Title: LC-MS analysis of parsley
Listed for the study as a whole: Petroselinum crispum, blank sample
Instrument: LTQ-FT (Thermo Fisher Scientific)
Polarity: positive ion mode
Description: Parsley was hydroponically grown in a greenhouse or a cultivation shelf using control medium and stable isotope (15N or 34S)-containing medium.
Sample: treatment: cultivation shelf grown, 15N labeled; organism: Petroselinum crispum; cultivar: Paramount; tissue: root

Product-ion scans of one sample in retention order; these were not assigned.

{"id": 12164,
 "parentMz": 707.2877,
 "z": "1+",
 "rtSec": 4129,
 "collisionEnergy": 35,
 "m_z": [229.267, 271.260, 319.343, 327.250, 345.342, 362.749, 363.422, 376.806, 377.440, 414.492, 415.218, 502.752, 503.459, 520.685, 521.398, 601.348, 688.724, 689.491],
 "i": [18, 6, 7, 17, 44, 11, 77, 10, 25, 9, 29, 7, 52, 11, 61, 7, 45, 100]}

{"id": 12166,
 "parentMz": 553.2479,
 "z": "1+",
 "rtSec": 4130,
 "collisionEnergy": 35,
 "m_z": [201.041, 277.123, 311.205, 405.403, 423.276, 477.358, 535.491],
 "i": [3, 100, 5, 39, 10, 12, 4]}

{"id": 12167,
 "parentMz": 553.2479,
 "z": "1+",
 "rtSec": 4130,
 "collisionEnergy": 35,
 "m_z": [277.149, 278.138, 311.061, 405.285, 406.316, 423.132, 477.266, 535.355],
 "i": [100, 14, 4, 44, 10, 16, 9, 4]}

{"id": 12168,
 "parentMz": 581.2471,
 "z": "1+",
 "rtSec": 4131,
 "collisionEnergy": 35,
 "m_z": [281.008, 301.220, 323.238, 365.247, 367.183, 369.304, 387.233, 393.276, 406.339, 411.153, 413.207, 429.206, 433.283, 451.315, 521.255, 535.389, 545.431, 563.271],
 "i": [8, 16, 6, 7, 12, 12, 27, 7, 8, 16, 18, 10, 64, 22, 16, 13, 10, 100]}

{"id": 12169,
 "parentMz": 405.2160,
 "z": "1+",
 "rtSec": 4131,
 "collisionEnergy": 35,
 "m_z": [131.057, 167.103, 191.197, 197.151, 213.067, 227.146, 235.166, 257.266, 275.205, 293.234, 341.279, 343.334, 359.403, 369.262, 377.275, 387.241],
 "i": [5, 3, 4, 4, 20, 13, 7, 5, 19, 4, 10, 4, 12, 21, 26, 100]}

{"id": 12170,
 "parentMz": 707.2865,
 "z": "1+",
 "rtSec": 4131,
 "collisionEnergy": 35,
 "m_z": [229.208, 259.198, 271.337, 285.119, 327.244, 331.344, 345.320, 359.249, 361.135, 363.286, 377.424, 415.303, 503.386, 520.290, 521.477, 601.185, 688.700, 689.418],
 "i": [22, 4, 10, 4, 25, 7, 38, 9, 4, 100, 76, 36, 59, 5, 61, 7, 44, 100]}

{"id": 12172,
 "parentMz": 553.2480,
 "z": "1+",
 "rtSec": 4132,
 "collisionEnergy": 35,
 "m_z": [201.182, 277.126, 311.171, 405.291, 423.158, 477.388, 535.479],
 "i": [3, 100, 4, 35, 12, 9, 4]}

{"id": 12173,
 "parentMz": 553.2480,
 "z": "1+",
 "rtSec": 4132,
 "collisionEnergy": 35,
 "m_z": [201.118, 277.159, 278.248, 311.196, 405.328, 406.306, 423.087, 477.305, 478.340, 535.366],
 "i": [4, 100, 18, 3, 41, 13, 14, 8, 4, 4]}

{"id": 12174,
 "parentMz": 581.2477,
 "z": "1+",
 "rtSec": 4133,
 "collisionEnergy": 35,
 "m_z": [281.212, 301.140, 357.213, 365.275, 367.220, 369.284, 387.251, 406.346, 411.240, 413.227, 429.365, 433.290, 451.377, 517.334, 521.371, 535.426, 545.289, 563.317],
 "i": [11, 13, 6, 7, 6, 11, 23, 7, 11, 13, 10, 52, 16, 6, 11, 10, 6, 100]}

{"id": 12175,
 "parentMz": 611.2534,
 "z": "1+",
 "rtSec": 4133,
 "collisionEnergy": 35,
 "m_z": [273.210, 275.203, 277.123, 317.180, 403.337, 405.389, 420.787, 421.438, 463.246, 475.407, 481.149, 505.347, 507.521, 533.298, 535.354, 550.250, 551.327, 593.398],
 "i": [4, 8, 7, 14, 24, 15, 9, 21, 41, 14, 9, 3, 3, 3, 6, 13, 100, 7]}

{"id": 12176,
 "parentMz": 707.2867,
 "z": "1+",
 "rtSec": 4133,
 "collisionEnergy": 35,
 "m_z": [228.191, 229.260, 319.302, 327.205, 331.342, 345.352, 359.320, 362.717, 363.370, 376.358, 377.438, 415.329, 502.697, 503.407, 521.528, 601.139, 688.241, 689.300],
 "i": [5, 16, 9, 33, 9, 30, 19, 10, 51, 5, 100, 34, 8, 41, 44, 6, 16, 97]}

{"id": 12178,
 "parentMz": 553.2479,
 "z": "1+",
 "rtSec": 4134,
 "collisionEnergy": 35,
 "m_z": [276.257, 277.187, 311.240, 404.340, 405.331, 423.123, 477.380, 535.348],
 "i": [5, 100, 4, 4, 43, 12, 10, 5]}

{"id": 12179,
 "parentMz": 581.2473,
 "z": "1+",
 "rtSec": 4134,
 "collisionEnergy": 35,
 "m_z": [281.189, 301.156, 367.193, 369.105, 387.210, 393.265, 395.210, 405.375, 406.335, 411.166, 413.209, 429.332, 433.284, 451.272, 521.358, 535.510, 545.360, 563.265],
 "i": [9, 16, 6, 12, 31, 8, 6, 8, 8, 13, 12, 11, 57, 18, 15, 14, 7, 100]}

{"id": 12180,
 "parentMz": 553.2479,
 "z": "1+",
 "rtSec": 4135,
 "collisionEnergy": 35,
 "m_z": [277.184, 278.205, 311.146, 405.296, 406.362, 423.082, 477.300, 535.338],
 "i": [100, 11, 4, 43, 9, 18, 9, 5]}

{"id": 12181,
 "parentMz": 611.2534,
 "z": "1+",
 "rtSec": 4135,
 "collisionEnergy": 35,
 "m_z": [181.082, 275.118, 277.205, 317.188, 403.221, 405.363, 420.358, 421.393, 462.422, 463.291, 475.407, 481.214, 507.454, 523.409, 535.360, 550.486, 551.339, 593.243],
 "i": [4, 10, 7, 14, 29, 16, 4, 31, 5, 43, 15, 10, 5, 4, 10, 19, 100, 8]}

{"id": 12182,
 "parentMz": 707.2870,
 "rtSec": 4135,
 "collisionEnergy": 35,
 "m_z": [229.212, 285.279, 301.245, 319.336, 327.310, 345.250, 359.301, 363.388, 377.437, 415.245, 503.518, 521.449, 601.139, 688.775, 689.444],
 "i": [10, 5, 3, 5, 19, 21, 15, 32, 100, 17, 23, 27, 7, 31, 43]}

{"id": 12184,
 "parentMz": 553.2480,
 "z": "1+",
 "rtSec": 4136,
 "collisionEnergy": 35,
 "m_z": [276.240, 277.160, 311.134, 405.258, 422.689, 423.350, 477.395, 535.465],
 "i": [6, 100, 5, 58, 4, 8, 9, 6]}

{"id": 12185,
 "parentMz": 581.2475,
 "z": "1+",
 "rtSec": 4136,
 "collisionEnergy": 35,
 "m_z": [281.188, 301.221, 367.238, 369.258, 387.301, 393.159, 406.307, 411.291, 413.225, 415.307, 429.328, 433.289, 451.355, 517.316, 521.464, 535.359, 545.264, 563.313],
 "i": [9, 13, 8, 13, 24, 6, 8, 11, 15, 6, 11, 60, 18, 7, 10, 15, 9, 100]}

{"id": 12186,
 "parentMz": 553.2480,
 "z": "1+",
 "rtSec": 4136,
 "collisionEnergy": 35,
 "m_z": [277.160, 278.231, 311.214, 405.337, 406.408, 423.086, 477.319, 535.296],
 "i": [100, 14, 5, 49, 11, 17, 10, 5]}

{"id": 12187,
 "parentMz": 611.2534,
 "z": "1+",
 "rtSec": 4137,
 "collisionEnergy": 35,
 "m_z": [273.185, 275.223, 277.241, 317.280, 393.353, 402.673, 403.377, 404.384, 405.311, 420.685, 421.329, 462.684, 463.422, 475.259, 481.172, 535.267, 551.264, 593.479],
 "i": [4, 5, 5, 9, 4, 6, 20, 5, 16, 6, 25, 7, 37, 12, 11, 9, 100, 8]}

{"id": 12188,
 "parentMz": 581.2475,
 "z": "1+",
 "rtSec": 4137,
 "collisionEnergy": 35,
 "m_z": [281.186, 301.147, 369.207, 387.190, 388.303, 393.140, 406.336, 411.215, 413.275, 429.313, 433.277, 434.280, 451.323, 521.321, 535.374, 545.307, 563.339, 564.383],
 "i": [7, 14, 13, 26, 9, 7, 9, 13, 14, 11, 53, 13, 17, 11, 12, 8, 100, 30]}

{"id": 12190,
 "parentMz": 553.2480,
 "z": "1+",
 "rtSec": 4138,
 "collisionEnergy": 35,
 "m_z": [200.987, 277.153, 311.213, 404.468, 405.337, 423.257, 477.316, 535.421],
 "i": [4, 100, 4, 5, 55, 15, 12, 6]}

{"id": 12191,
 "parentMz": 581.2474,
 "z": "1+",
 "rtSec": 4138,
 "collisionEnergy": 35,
 "m_z": [281.144, 301.115, 367.179, 369.225, 387.325, 395.268, 406.342, 411.146, 413.290, 429.277, 433.249, 451.380, 517.267, 521.388, 535.364, 545.401, 562.432, 563.429],
 "i": [11, 13, 7, 13, 22, 7, 8, 12, 14, 11, 68, 17, 7, 11, 14, 10, 7, 100]}

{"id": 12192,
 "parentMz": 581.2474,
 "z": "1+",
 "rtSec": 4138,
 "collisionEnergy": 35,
 "m_z": [281.172, 301.109, 367.265, 369.217, 387.326, 393.268, 406.379, 411.178, 413.217, 429.260, 433.309, 434.302, 451.324, 521.280, 535.347, 545.362, 563.335, 564.350],
 "i": [10, 18, 9, 11, 20, 9, 10, 13, 16, 13, 57, 17, 14, 11, 13, 10, 100, 30]}

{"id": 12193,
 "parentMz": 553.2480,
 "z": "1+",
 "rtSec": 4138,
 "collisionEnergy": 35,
 "m_z": [277.151, 278.237, 311.120, 405.316, 406.403, 423.164, 477.273, 535.285],
 "i": [100, 11, 6, 54, 12, 15, 9, 5]}

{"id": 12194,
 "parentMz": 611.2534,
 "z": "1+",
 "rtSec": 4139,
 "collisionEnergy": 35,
 "m_z": [275.224, 277.150, 317.310, 403.302, 405.294, 421.181, 462.192, 463.395, 475.432, 481.118, 505.237, 523.426, 533.185, 535.303, 550.421, 551.433, 592.520, 593.362],
 "i": [6, 6, 11, 22, 17, 33, 6, 48, 10, 11, 4, 4, 4, 11, 13, 100, 4, 7]}

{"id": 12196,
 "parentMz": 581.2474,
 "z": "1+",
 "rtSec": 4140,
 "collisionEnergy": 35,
 "m_z": [281.146, 301.245, 365.230, 367.087, 369.174, 387.329, 393.213, 406.335, 411.210, 413.276, 429.278, 433.276, 451.305, 517.387, 521.337, 535.349, 562.721, 563.369],
 "i": [11, 14, 7, 12, 16, 31, 12, 10, 19, 15, 13, 66, 26, 8, 17, 18, 16, 100]}

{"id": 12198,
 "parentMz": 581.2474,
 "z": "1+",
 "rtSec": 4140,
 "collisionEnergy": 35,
 "m_z": [281.139, 301.200, 365.155, 369.167, 387.221, 406.330, 411.228, 413.242, 429.229, 433.289, 434.323, 451.281, 517.332, 521.251, 535.388, 545.377, 563.348, 564.402],
 "i": [10, 15, 7, 12, 24, 10, 16, 14, 11, 59, 16, 21, 8, 13, 14, 9, 100, 31]}

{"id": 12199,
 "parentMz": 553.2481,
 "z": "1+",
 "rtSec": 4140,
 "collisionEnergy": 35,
 "m_z": [181.056, 201.088, 277.135, 278.160, 311.077, 405.288, 406.328, 423.146, 424.174, 477.368, 478.319, 535.406, 536.439],
 "i": [4, 3, 100, 27, 3, 68, 29, 16, 6, 11, 5, 8, 4]}

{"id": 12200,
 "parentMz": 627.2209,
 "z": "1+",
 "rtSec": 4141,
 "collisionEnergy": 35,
 "m_z": [477.439, 478.363, 479.400, 608.348, 609.415],
 "i": [30, 100, 29, 4, 3]}

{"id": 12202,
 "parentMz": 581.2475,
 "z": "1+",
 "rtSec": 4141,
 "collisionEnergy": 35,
 "m_z": [281.212, 301.161, 369.129, 387.337, 393.038, 405.327, 406.358, 411.231, 413.259, 415.266, 429.319, 433.261, 451.339, 517.319, 521.287, 535.497, 545.365, 563.346],
 "i": [10, 20, 13, 26, 7, 9, 10, 16, 11, 6, 11, 60, 20, 7, 11, 15, 8, 100]}

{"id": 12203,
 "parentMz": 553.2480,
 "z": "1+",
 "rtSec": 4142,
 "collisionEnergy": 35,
 "m_z": [277.149, 311.044, 404.219, 405.333, 423.154, 451.418, 477.415, 535.314],
 "i": [100, 7, 4, 76, 13, 5, 10, 8]}

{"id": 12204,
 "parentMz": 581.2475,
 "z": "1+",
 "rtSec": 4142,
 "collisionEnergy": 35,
 "m_z": [281.131, 301.061, 367.182, 369.295, 387.266, 388.339, 406.424, 411.292, 413.160, 429.332, 433.252, 434.310, 451.403, 521.358, 535.425, 545.350, 563.337, 564.414],
 "i": [11, 17, 9, 14, 26, 9, 10, 17, 11, 10, 56, 17, 15, 11, 17, 8, 100, 26]}

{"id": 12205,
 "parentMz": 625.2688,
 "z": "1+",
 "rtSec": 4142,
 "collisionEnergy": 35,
 "m_z": [476.491, 477.359],
 "i": [11, 100]}

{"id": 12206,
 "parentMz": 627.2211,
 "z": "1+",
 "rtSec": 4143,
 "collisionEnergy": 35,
 "m_z": [477.507, 478.372, 479.383],
 "i": [33, 100, 31]}

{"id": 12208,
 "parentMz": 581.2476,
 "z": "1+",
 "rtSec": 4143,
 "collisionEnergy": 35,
 "m_z": [281.133, 301.235, 365.166, 367.203, 369.319, 387.302, 393.133, 405.344, 406.383, 411.194, 413.201, 429.319, 433.287, 451.362, 521.379, 535.439, 545.468, 563.313],
 "i": [10, 13, 6, 8, 12, 22, 7, 6, 7, 16, 13, 10, 57, 16, 13, 16, 7, 100]}

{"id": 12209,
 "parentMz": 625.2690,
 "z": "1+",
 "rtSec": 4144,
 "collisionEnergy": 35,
 "m_z": [476.669, 477.361],
 "i": [17, 100]}

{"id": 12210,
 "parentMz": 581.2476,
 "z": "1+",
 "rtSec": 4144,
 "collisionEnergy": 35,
 "m_z": [281.225, 301.135, 369.300, 387.245, 388.293, 393.237, 406.308, 411.240, 413.227, 429.368, 433.274, 434.325, 451.344, 521.328, 535.317, 545.263, 563.339, 564.371],
 "i": [10, 16, 9, 23, 8, 8, 8, 13, 12, 11, 43, 15, 19, 12, 16, 7, 100, 29]}

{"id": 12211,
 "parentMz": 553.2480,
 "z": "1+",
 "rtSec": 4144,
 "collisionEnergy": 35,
 "m_z": [201.140, 277.143, 311.028, 373.255, 405.261, 423.234, 451.361, 477.371, 535.262],
 "i": [3, 90, 6, 3, 100, 14, 6, 12, 15]}

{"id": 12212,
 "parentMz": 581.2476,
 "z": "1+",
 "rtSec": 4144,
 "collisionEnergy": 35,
 "m_z": [301.137, 387.223, 388.242, 407.388, 412.272, 413.298, 414.213, 430.218, 433.311, 434.313, 435.302, 452.328, 453.233, 477.375, 522.243, 536.306, 564.356, 565.397],
 "i": [7, 8, 14, 6, 8, 6, 7, 8, 10, 40, 100, 12, 7, 13, 9, 11, 78, 27]}

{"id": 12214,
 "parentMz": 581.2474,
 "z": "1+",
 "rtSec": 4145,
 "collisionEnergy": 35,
 "m_z": [281.121, 301.195, 367.168, 369.221, 387.273, 393.289, 405.407, 406.418, 411.332, 413.259, 429.310, 433.290, 451.335, 517.347, 521.311, 535.401, 545.263, 563.355],
 "i": [9, 17, 7, 12, 23, 6, 7, 8, 13, 14, 12, 59, 19, 7, 15, 18, 10, 100]}

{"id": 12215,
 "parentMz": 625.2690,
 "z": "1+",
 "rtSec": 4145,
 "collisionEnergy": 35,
 "m_z": [476.475, 477.338],
 "i": [10, 100]}

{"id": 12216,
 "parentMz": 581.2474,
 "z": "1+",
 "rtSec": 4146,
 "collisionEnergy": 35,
 "m_z": [281.174, 301.096, 369.201, 387.290, 388.397, 393.274, 406.362, 411.231, 413.265, 429.272, 433.293, 434.292, 451.270, 521.349, 535.407, 545.390, 563.371, 564.382],
 "i": [9, 17, 11, 25, 8, 7, 9, 14, 16, 13, 60, 19, 19, 14, 13, 9, 100, 32]}

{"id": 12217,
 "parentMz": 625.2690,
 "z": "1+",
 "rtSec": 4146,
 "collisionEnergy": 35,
 "m_z": [477.336, 478.345, 495.229],
 "i": [100, 24, 4]}

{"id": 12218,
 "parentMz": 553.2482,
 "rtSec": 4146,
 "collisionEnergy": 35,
 "m_z": [277.145, 311.208, 319.344, 404.279, 405.289, 423.295, 451.292, 477.433, 535.460],
 "i": [68, 6, 3, 6, 100, 13, 8, 9, 11]}

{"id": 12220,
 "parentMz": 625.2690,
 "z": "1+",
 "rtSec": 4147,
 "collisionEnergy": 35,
 "m_z": [477.270],
 "i": [100]}

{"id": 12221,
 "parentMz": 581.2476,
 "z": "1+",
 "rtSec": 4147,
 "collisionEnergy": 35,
 "m_z": [281.176, 301.229, 365.138, 367.159, 369.301, 387.349, 405.339, 406.364, 411.236, 413.133, 429.300, 433.389, 451.354, 521.259, 535.433, 545.402, 562.740, 563.361],
 "i": [12, 14, 8, 8, 13, 24, 8, 10, 15, 15, 10, 65, 18, 13, 16, 9, 14, 100]}

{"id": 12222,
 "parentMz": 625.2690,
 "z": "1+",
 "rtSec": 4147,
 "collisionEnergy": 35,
 "m_z": [477.292, 478.316, 495.197],
 "i": [100, 26, 3]}

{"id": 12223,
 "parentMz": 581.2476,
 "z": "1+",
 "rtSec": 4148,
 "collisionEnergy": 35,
 "m_z": [281.237, 301.157, 367.173, 369.190, 387.248, 393.254, 406.289, 411.208, 413.234, 429.307, 433.284, 434.353, 451.309, 521.346, 535.383, 545.389, 563.336, 564.388],
 "i": [11, 16, 8, 10, 23, 8, 10, 12, 12, 12, 52, 14, 19, 12, 15, 8, 100, 28]}

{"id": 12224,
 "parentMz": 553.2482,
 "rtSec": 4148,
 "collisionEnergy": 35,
 "m_z": [181.040, 277.152, 311.252, 404.427, 405.309, 423.127, 451.370, 477.310, 534.743, 535.450],
 "i": [4, 47, 5, 6, 100, 13, 3, 13, 4, 10]}

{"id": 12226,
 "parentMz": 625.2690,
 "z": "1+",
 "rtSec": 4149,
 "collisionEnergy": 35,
 "m_z": [477.244],
 "i": [100]}

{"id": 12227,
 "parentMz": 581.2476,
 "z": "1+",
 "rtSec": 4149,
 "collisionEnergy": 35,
 "m_z": [281.149, 301.249, 365.207, 367.196, 369.214, 387.213, 393.129, 405.344, 406.319, 411.273, 413.245, 429.203, 433.282, 451.290, 521.344, 535.372, 545.242, 563.324],
 "i": [9, 11, 5, 7, 15, 21, 6, 6, 8, 11, 12, 9, 54, 18, 12, 13, 6, 100]}

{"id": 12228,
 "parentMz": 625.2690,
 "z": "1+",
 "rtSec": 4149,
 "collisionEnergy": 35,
 "m_z": [477.343, 478.352, 495.227],
 "i": [100, 25, 4]}

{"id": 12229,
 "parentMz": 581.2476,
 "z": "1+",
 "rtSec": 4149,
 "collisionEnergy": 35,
 "m_z": [281.168, 301.208, 369.168, 387.182, 388.319, 393.250, 406.322, 411.275, 413.213, 429.282, 433.277, 434.368, 451.330, 521.354, 535.368, 545.377, 563.339, 564.344],
 "i": [9, 16, 13, 26, 8, 10, 13, 15, 13, 11, 57, 17, 15, 12, 13, 9, 100, 27]}

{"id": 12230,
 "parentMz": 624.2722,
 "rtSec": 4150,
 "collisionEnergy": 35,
 "m_z": [476.317, 477.347],
 "i": [100, 48]}

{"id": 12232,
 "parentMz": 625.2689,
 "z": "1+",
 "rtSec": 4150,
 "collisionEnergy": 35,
 "m_z": [477.380, 495.199],
 "i": [100, 3]}

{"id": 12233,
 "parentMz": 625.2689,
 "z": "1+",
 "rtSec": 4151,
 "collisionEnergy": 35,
 "m_z": [477.346, 478.366, 495.211],
 "i": [100, 23, 4]}

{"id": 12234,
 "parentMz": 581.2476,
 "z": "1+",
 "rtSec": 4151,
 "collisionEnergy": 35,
 "m_z": [281.111, 301.190, 365.187, 367.126, 369.210, 387.159, 393.265, 405.403, 406.329, 411.339, 413.254, 429.137, 433.273, 451.279, 517.351, 521.315, 535.413, 563.304],
 "i": [11, 13, 6, 7, 11, 24, 7, 8, 8, 13, 12, 11, 59, 19, 7, 14, 15, 100]}

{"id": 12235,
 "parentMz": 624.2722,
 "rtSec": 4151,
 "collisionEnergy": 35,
 "m_z": [476.285, 477.305],
 "i": [100, 48]}

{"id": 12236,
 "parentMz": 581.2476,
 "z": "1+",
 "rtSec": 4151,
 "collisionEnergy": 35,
 "m_z": [281.222, 301.125, 367.290, 369.301, 387.235, 393.159, 406.309, 411.234, 413.170, 429.241, 433.280, 434.348, 451.311, 521.369, 535.420, 545.366, 563.318, 564.416],
 "i": [10, 17, 6, 10, 24, 8, 12, 15, 12, 10, 59, 14, 15, 15, 12, 6, 100, 30]}

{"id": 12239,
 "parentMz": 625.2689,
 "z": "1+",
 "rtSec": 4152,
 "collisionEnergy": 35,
 "m_z": [477.352, 478.385, 495.214],
 "i": [100, 22, 3]}

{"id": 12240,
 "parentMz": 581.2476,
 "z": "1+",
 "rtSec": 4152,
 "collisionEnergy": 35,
 "m_z": [281.224, 301.115, 365.238, 367.254, 369.274, 387.145, 393.322, 405.305, 406.320, 411.222, 413.232, 429.375, 433.270, 451.284, 521.441, 535.516, 545.378, 563.255],
 "i": [8, 14, 6, 8, 10, 21, 7, 7, 9, 12, 11, 7, 55, 17, 11, 12, 9, 100]}

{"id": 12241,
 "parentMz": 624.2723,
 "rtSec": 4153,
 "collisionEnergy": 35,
 "m_z": [476.344, 477.367],
 "i": [100, 47]}

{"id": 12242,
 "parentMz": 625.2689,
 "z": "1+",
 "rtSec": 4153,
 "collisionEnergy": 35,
 "m_z": [477.532, 478.377, 479.355, 496.216],
 "i": [30, 100, 33, 4]}

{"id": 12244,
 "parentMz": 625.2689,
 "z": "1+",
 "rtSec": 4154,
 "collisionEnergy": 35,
 "m_z": [477.366],
 "i": [100]}

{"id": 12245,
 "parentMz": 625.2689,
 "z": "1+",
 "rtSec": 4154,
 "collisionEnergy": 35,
 "m_z": [477.360, 478.352, 495.193],
 "i": [100, 24, 3]}

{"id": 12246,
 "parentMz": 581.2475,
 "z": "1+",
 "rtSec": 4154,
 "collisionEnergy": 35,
 "m_z": [281.107, 301.054, 365.151, 367.223, 369.188, 387.194, 406.312, 411.282, 413.315, 429.324, 433.257, 451.272, 517.404, 521.367, 535.322, 545.413, 562.560, 563.357],
 "i": [8, 15, 8, 9, 11, 28, 10, 12, 13, 9, 64, 16, 7, 10, 21, 10, 10, 100]}

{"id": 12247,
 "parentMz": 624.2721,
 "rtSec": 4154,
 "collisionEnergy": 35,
 "m_z": [476.349, 477.364, 606.431],
 "i": [100, 42, 3]}

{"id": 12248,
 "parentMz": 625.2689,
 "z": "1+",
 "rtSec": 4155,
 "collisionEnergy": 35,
 "m_z": [477.500, 478.395, 479.352, 496.252],
 "i": [31, 100, 31, 3]}

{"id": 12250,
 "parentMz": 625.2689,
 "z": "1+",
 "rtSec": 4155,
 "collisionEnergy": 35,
 "m_z": [477.243],
 "i": [100]}

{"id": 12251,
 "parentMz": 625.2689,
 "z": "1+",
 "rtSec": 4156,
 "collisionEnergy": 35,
 "m_z": [477.371, 478.339, 495.161],
 "i": [100, 25, 4]}

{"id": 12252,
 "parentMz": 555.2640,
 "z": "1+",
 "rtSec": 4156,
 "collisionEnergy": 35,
 "m_z": [181.110, 277.237, 311.192, 406.490, 407.328, 424.485, 425.226, 479.293, 537.559],
 "i": [8, 5, 5, 14, 100, 7, 37, 17, 3]}

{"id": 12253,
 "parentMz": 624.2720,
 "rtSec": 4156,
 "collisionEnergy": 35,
 "m_z": [476.308, 477.337, 494.239, 606.504],
 "i": [100, 44, 3, 3]}

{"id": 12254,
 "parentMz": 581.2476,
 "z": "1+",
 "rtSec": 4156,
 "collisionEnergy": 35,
 "m_z": [281.175, 301.195, 367.270, 369.273, 387.267, 393.300, 395.210, 405.311, 406.302, 411.253, 413.185, 429.299, 433.260, 451.381, 521.338, 535.468, 545.475, 563.320],
 "i": [10, 14, 8, 12, 22, 6, 6, 9, 11, 14, 12, 11, 56, 15, 9, 14, 7, 100]}
